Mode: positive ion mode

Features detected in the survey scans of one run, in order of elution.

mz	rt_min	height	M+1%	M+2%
626.300	4.78	3.3e1	-	-
186.962	4.78	3.1e1	-	-
787.219	4.79	4.3e1	-	-
141.963	4.79	3.7e1	-	-
343.126	4.79	2.7e1	-	-
130.971	4.80	4.7e1	-	-
578.170	4.81	3.2e1	-	-
624.278	4.82	2.7e1	-	-
111.023	4.83	3.6e1	-	-
827.690	4.84	2.3e1	-	-
797.134	4.84	1.8e1	-	-
855.152	4.85	7.0e1	-	-
812.679	4.85	1.8e1	-	-
679.116	4.85	1.8e1	-	-
1602.457	4.85	3.3e1	-	-
195.068	4.86	2.3e1	-	-
330.080	4.87	7.0e1	-	-
1512.412	4.87	3.1e1	-	-
798.165	4.87	2.8e1	-	-
1513.450	4.87	1.8e1	-	-
1594.333	4.88	3.9e1	109	-
211.140	4.88	3.6e1	-	-
774.598	4.88	3.3e1	-	-
1756.494	4.88	2.2e1	-	-
776.704	4.88	2.0e1	-	-
825.141	4.89	7.7e1	-	-
797.684	4.89	3.7e1	-	-
565.167	4.89	3.3e1	-	-
787.237	4.89	1.9e1	-	-
785.208	4.90	2.9e1	-	-
414.070	4.90	2.3e1	-	-
625.184	4.90	5.4e1	41	-
770.218	4.90	3.1e1	-	-
479.115	4.90	2.1e1	-	-
386.137	4.90	1.9e1	-	-
385.128	4.91	7.5e1	-	-
626.310	4.91	2.4e1	-	-
663.824	4.91	2.1e1	-	-
946.302	4.91	2.0e1	-	-
207.067	4.94	4.9e1	-	-
366.215	4.94	2.8e1	-	-
678.224	4.95	3.4e1	-	-
578.171	4.95	2.8e1	-	-
579.176	4.96	7.3e1	-	-
355.122	4.96	6.8e1	-	-
567.177	4.96	6.7e1	-	-
177.062	4.96	2.5e1	-	-
373.132	4.96	1.8e1	-	-
111.022	4.97	4.9e1	-	-
581.155	4.97	4.2e1	-	-
182.193	4.98	6.2e1	-	-
700.194	5.00	7.0e1	-	-
594.279	5.00	4.3e1	-	-
158.007	5.01	3.0e1	-	-
625.166	5.01	1.9e1	-	-
493.142	5.02	7.2e1	-	-
510.240	5.02	6.7e1	-	-
189.094	5.02	4.5e1	-	-
570.316	5.03	2.8e1	-	-
719.219	5.03	2.6e1	-	-
701.187	5.04	6.1e1	-	-
237.115	5.04	4.4e1	-	-
638.188	5.04	4.3e1	-	-
565.168	5.04	2.5e1	-	-
331.091	5.05	7.6e1	-	-
141.966	5.05	2.9e1	-	-
569.196	5.06	4.1e1	-	-
596.289	5.07	2.6e1	-	-
112.018	5.07	1.7e1	-	-
509.131	5.09	6.6e1	-	-
463.156	5.10	4.3e1	-	-
111.985	5.10	1.9e1	-	-
307.109	5.11	6.2e1	-	-
470.269	5.11	3.3e1	-	-
838.403	5.12	5.0e1	118	-
163.064	5.12	3.9e1	-	-
127.039	5.12	3.9e1	-	-
145.055	5.12	2.2e1	-	-
177.059	5.12	2.2e1	-	-
358.277	5.12	4.8e1	-	-
351.078	5.13	5.7e1	-	-
551.184	5.13	5.0e1	-	-
493.146	5.13	2.7e1	-	-
594.280	5.16	3.4e1	-	-
799.181	5.17	6.8e1	63	-
336.192	5.17	3.2e1	-	-
640.189	5.17	2.5e1	-	-
799.193	5.18	7.5e1	57	-
655.190	5.18	3.3e1	-	-
589.326	5.18	3.3e1	-	-
639.206	5.18	6.1e1	-	-
186.962	5.20	3.4e1	-	-
497.152	5.21	4.0e1	-	-
209.159	5.22	7.4e1	-	-
357.141	5.22	4.5e1	-	-
550.250	5.22	2.1e1	-	-
786.716	5.22	2.0e1	-	-
801.245	5.23	2.9e1	-	-
743.236	5.23	2.8e1	-	-
1080.766	5.23	2.1e1	-	-
263.977	5.23	4.2e1	-	-
191.144	5.23	2.9e1	-	-
123.047	5.23	2.8e1	-	-
105.035	5.24	3.7e1	-	-
515.162	5.24	1.7e1	-	-
891.201	5.25	5.9e1	78	-
875.200	5.26	3.0e1	-	-
141.965	5.26	2.9e1	-	-
843.166	5.26	2.4e1	-	-
857.180	5.26	2.3e1	-	-
149.033	5.27	3.8e1	-	-
1352.330	5.28	2.9e1	66	-
401.168	5.29	2.8e1	-	-
1478.395	5.29	2.4e1	-	-
1533.314	5.29	2.1e1	-	-
525.131	5.30	5.9e1	31	-
757.210	5.30	5.9e1	-	-
494.530	5.30	3.1e1	-	-
522.256	5.31	7.0e1	-	-
1009.214	5.31	3.4e1	52	-
469.057	5.31	2.2e1	-	-
515.166	5.34	4.4e1	-	-
111.020	5.34	4.3e1	-	-
506.122	5.34	1.7e1	-	-
416.272	5.34	6.3e1	-	-
424.123	5.35	2.9e1	-	-
137.097	5.35	2.9e1	-	-
409.171	5.35	2.7e1	-	-
948.473	5.35	2.6e1	-	-
195.140	5.36	5.7e1	-	-
223.140	5.38	3.1e1	-	-
158.008	5.39	2.5e1	-	-
815.203	5.39	2.2e1	-	-
835.268	5.40	6.5e1	44	-
520.241	5.40	3.9e1	-	-
186.961	5.41	3.7e1	-	-
130.011	5.42	1.8e1	-	-
520.247	5.43	3.6e1	-	-
141.961	5.44	3.0e1	-	-
684.195	5.44	2.9e1	-	-
775.218	5.44	2.9e1	-	-
171.999	5.45	1.6e1	-	-
491.128	5.47	3.0e1	-	-
685.188	5.47	2.3e1	48	-
509.144	5.48	3.4e1	-	-
741.218	5.49	3.9e1	-	-
833.240	5.50	6.5e1	-	-
495.150	5.51	4.9e1	-	-
963.282	5.51	3.6e1	-	-
714.202	5.53	5.8e1	-	-
517.176	5.53	4.9e1	-	-
514.153	5.53	4.6e1	-	-
736.233	5.53	4.6e1	-	-
737.228	5.53	3.3e1	-	-
683.208	5.53	1.7e1	-	-
141.966	5.54	3.2e1	-	-
186.964	5.54	3.0e1	-	-
672.205	5.54	2.4e1	-	-
772.226	5.54	2.0e1	-	-
766.213	5.54	1.7e1	-	-
177.059	5.55	2.5e1	-	-
761.232	5.56	5.0e1	-	-
801.232	5.56	6.7e1	47	-
835.273	5.56	5.8e1	42	-
574.169	5.56	2.0e1	-	-
715.201	5.57	7.2e1	-	-
592.209	5.57	5.2e1	-	-
317.252	5.57	4.6e1	-	-
433.246	5.58	4.1e1	-	-
775.210	5.59	2.4e1	-	-
115.969	5.60	1.8e1	-	-
715.214	5.61	2.3e1	-	-
599.311	5.65	5.7e1	46	-
493.146	5.65	4.5e1	-	-
186.963	5.65	3.8e1	-	-
468.241	5.65	2.5e1	-	-
158.007	5.65	2.3e1	-	-
209.092	5.67	1.6e1	-	-
815.210	5.68	1.8e1	-	-
141.963	5.70	3.5e1	-	-
692.230	5.71	2.7e1	-	-
741.201	5.72	3.5e1	-	-
128.954	5.72	4.7e1	-	-
111.986	5.73	1.8e1	-	-
916.469	5.74	2.1e1	-	-
1209.324	5.76	5.8e1	-	-
1052.036	5.76	2.3e1	-	-
111.988	5.78	1.8e1	-	-
331.088	5.79	3.2e1	-	-
186.960	5.81	3.3e1	-	-
719.224	5.83	4.3e1	52	-
556.160	5.83	2.7e1	-	-
775.203	5.85	1.8e1	-	-
1572.183	5.86	4.4e1	-	-
141.962	5.86	3.7e1	-	-
1127.341	5.86	3.1e1	-	-
227.030	5.86	3.0e1	-	-
165.029	5.86	2.2e1	-	-
113.967	5.87	6.5e1	-	-
139.042	5.89	4.7e1	-	-
1314.499	5.89	1.7e1	-	-
237.963	5.89	5.8e1	-	-
775.217	5.89	4.0e1	-	-
233.992	5.89	2.6e1	-	-
329.992	5.90	5.6e1	-	-
121.031	5.90	3.2e1	-	-
515.253	5.91	4.8e1	43	-
497.248	5.91	2.5e1	-	-
527.157	5.94	3.2e1	-	-
341.145	5.94	3.1e1	-	-
1027.343	5.94	2.1e1	-	-
128.953	5.95	5.3e1	-	-
689.223	5.95	2.5e1	-	-
1707.909	5.96	6.6e1	-	-
741.216	5.97	2.3e1	-	-
685.186	5.98	2.9e1	-	-
745.202	5.98	2.5e1	-	-
493.151	5.98	1.9e1	-	-
1468.267	5.99	1.7e1	-	-
186.964	6.00	3.2e1	-	-
111.986	6.00	2.1e1	-	-
422.235	6.02	2.5e1	-	-
158.007	6.04	2.5e1	-	-
1707.752	6.04	2.3e1	-	-
631.176	6.05	5.6e1	-	-
1462.015	6.05	5.5e1	-	-
469.117	6.05	5.5e1	-	-
1310.440	6.05	2.2e1	-	-
775.213	6.06	6.7e1	-	-
353.089	6.06	3.1e1	-	-
660.214	6.07	2.3e1	-	-
111.990	6.09	2.1e1	-	-
128.955	6.10	6.5e1	-	-
527.158	6.10	3.6e1	-	-
331.090	6.10	3.6e1	-	-
671.203	6.11	3.9e1	-	-
672.218	6.11	1.9e1	-	-
130.012	6.11	1.6e1	-	-
115.968	6.11	2.1e1	-	-
1429.191	6.12	2.1e1	-	-
629.139	6.13	6.2e1	39	-
817.230	6.15	2.5e1	-	-
141.965	6.17	3.4e1	-	-
111.987	6.20	2.1e1	-	-
796.282	6.21	2.5e1	-	-
442.275	6.21	2.1e1	-	-
823.343	6.22	6.2e1	-	-
823.353	6.23	5.4e1	-	-
761.237	6.23	2.9e1	-	-
112.018	6.23	2.7e1	-	-
171.996	6.25	1.9e1	-	-
115.970	6.25	1.8e1	-	-
316.165	6.27	2.9e1	-	-
331.083	6.28	2.2e1	-	-
287.057	6.29	3.9e1	-	-
158.009	6.31	3.2e1	-	-
179.148	6.32	7.1e1	-	-
161.139	6.32	2.8e1	-	-
463.315	6.32	1.7e1	-	-
399.206	6.33	4.7e1	-	-
301.258	6.33	4.2e1	-	-
257.234	6.33	2.3e1	-	-
394.243	6.33	1.7e1	-	-
481.325	6.33	7.0e1	-	-
714.305	6.33	3.3e1	-	-
669.186	6.36	6.7e1	-	-
186.964	6.36	4.3e1	-	-
479.142	6.38	2.0e1	-	-
556.157	6.39	7.1e1	-	-
779.235	6.39	6.2e1	-	-
833.171	6.39	3.6e1	50	-
656.114	6.39	2.5e1	-	-
810.288	6.40	7.6e1	63	-
817.209	6.40	7.1e1	-	-
547.298	6.40	6.5e1	-	-
1540.472	6.40	6.0e1	-	-
806.706	6.40	5.8e1	133	-
743.221	6.40	5.3e1	-	-
760.230	6.40	5.0e1	-	-
417.083	6.40	3.7e1	-	-
1195.815	6.40	3.0e1	-	-
863.313	6.40	2.5e1	-	-
1575.505	6.41	6.0e1	51	-
177.060	6.41	5.6e1	-	-
832.153	6.41	5.2e1	-	-
806.698	6.41	5.0e1	155	-
255.214	6.41	4.3e1	-	-
141.964	6.41	3.3e1	-	-
281.231	6.41	3.3e1	-	-
418.082	6.41	2.5e1	-	-
1579.473	6.42	7.5e1	-	-
1539.490	6.42	6.8e1	-	-
1541.495	6.42	2.9e1	-	-
659.126	6.42	2.7e1	-	-
866.314	6.42	2.4e1	-	-
272.109	6.42	2.2e1	-	-
111.985	6.47	2.3e1	-	-
749.245	6.47	2.2e1	-	-
419.102	6.48	6.4e1	-	-
166.091	6.48	4.3e1	-	-
321.186	6.48	2.7e1	-	-
115.969	6.50	1.7e1	-	-
761.248	6.54	2.3e1	-	-
111.988	6.55	2.3e1	-	-
699.195	6.56	1.7e1	-	-
186.961	6.58	4.2e1	-	-
800.316	6.60	2.8e1	-	-
549.318	6.61	4.8e1	-	-
315.242	6.62	5.2e1	-	-
271.211	6.63	3.5e1	-	-
513.304	6.63	2.0e1	-	-
186.960	6.67	4.7e1	-	-
111.985	6.68	2.4e1	-	-
1464.174	6.68	2.2e1	-	-
141.966	6.72	3.3e1	-	-
804.243	6.73	1.8e1	-	-
557.171	6.76	4.3e1	38	-
803.251	6.76	3.1e1	-	-
838.282	6.76	2.9e1	-	-
139.989	6.78	1.9e1	-	-
169.980	6.79	1.8e1	-	-
285.178	6.80	2.9e1	-	-
975.386	6.81	1.7e1	-	-
130.971	6.82	6.6e1	-	-
139.994	6.82	1.7e1	-	-
158.006	6.82	2.6e1	-	-
285.172	6.82	1.7e1	-	-
100.509	6.87	1.7e1	-	-
110.021	6.88	2.3e1	-	-
186.964	6.93	4.3e1	-	-
599.308	6.99	7.6e1	-	-
631.150	6.99	2.4e1	-	-
111.988	7.00	2.7e1	-	-
102.021	7.02	1.7e1	-	-
497.150	7.03	6.0e1	24	-
154.990	7.03	2.1e1	-	-
112.018	7.06	3.4e1	-	-
715.086	7.06	3.2e1	-	-
714.073	7.08	6.2e1	-	-
130.968	7.08	5.7e1	-	-
330.081	7.08	4.0e1	-	-
158.007	7.08	2.6e1	-	-
141.967	7.09	4.3e1	-	-
645.295	7.11	2.8e1	-	-
909.324	7.12	1.7e1	-	-
235.172	7.14	6.6e1	-	-
718.375	7.14	1.8e1	-	-
346.264	7.15	6.4e1	-	-
387.155	7.15	5.1e1	-	-
706.387	7.15	2.7e1	-	-
908.316	7.15	2.1e1	-	-
301.078	7.15	6.6e1	-	-
307.090	7.15	5.8e1	21	-
196.147	7.15	5.7e1	-	-
692.372	7.15	5.1e1	-	-
717.382	7.15	4.0e1	-	-
604.443	7.15	3.6e1	-	-
167.147	7.15	2.9e1	-	-
1095.533	7.15	2.3e1	-	-
775.288	7.15	1.9e1	-	-
360.277	7.16	6.1e1	-	-
267.074	7.16	5.3e1	-	-
307.097	7.16	4.9e1	-	-
695.412	7.16	3.8e1	-	-
1093.538	7.16	2.9e1	-	-
469.339	7.16	2.6e1	-	-
177.132	7.17	7.6e1	-	-
621.448	7.17	7.3e1	-	-
1091.518	7.17	5.7e1	-	-
585.420	7.17	5.4e1	-	-
719.373	7.17	3.0e1	-	-
424.160	7.17	2.9e1	-	-
1039.620	7.17	2.1e1	-	-
107.088	7.17	2.0e1	-	-
523.372	7.17	1.6e1	-	-
708.382	7.18	7.6e1	-	-
680.458	7.18	4.7e1	-	-
1092.508	7.18	4.3e1	-	-
171.110	7.18	3.3e1	-	-
360.283	7.19	6.5e1	-	-
265.225	7.19	2.6e1	-	-
112.020	7.19	1.9e1	-	-
382.151	7.19	1.8e1	-	-
693.368	7.19	1.7e1	-	-
331.086	7.20	5.0e1	-	-
661.290	7.22	4.4e1	40	-
598.339	7.22	2.6e1	-	-
315.237	7.23	2.5e1	-	-
169.982	7.24	1.7e1	-	-
297.228	7.25	3.6e1	28	-
331.092	7.25	3.4e1	-	-
675.252	7.25	2.7e1	-	-
115.968	7.26	2.1e1	-	-
158.007	7.26	2.8e1	-	-
659.159	7.26	1.7e1	-	-
141.963	7.27	3.2e1	-	-
1461.261	7.27	2.1e1	-	-
171.996	7.32	1.7e1	-	-
154.996	7.33	1.7e1	-	-
130.971	7.35	5.8e1	-	-
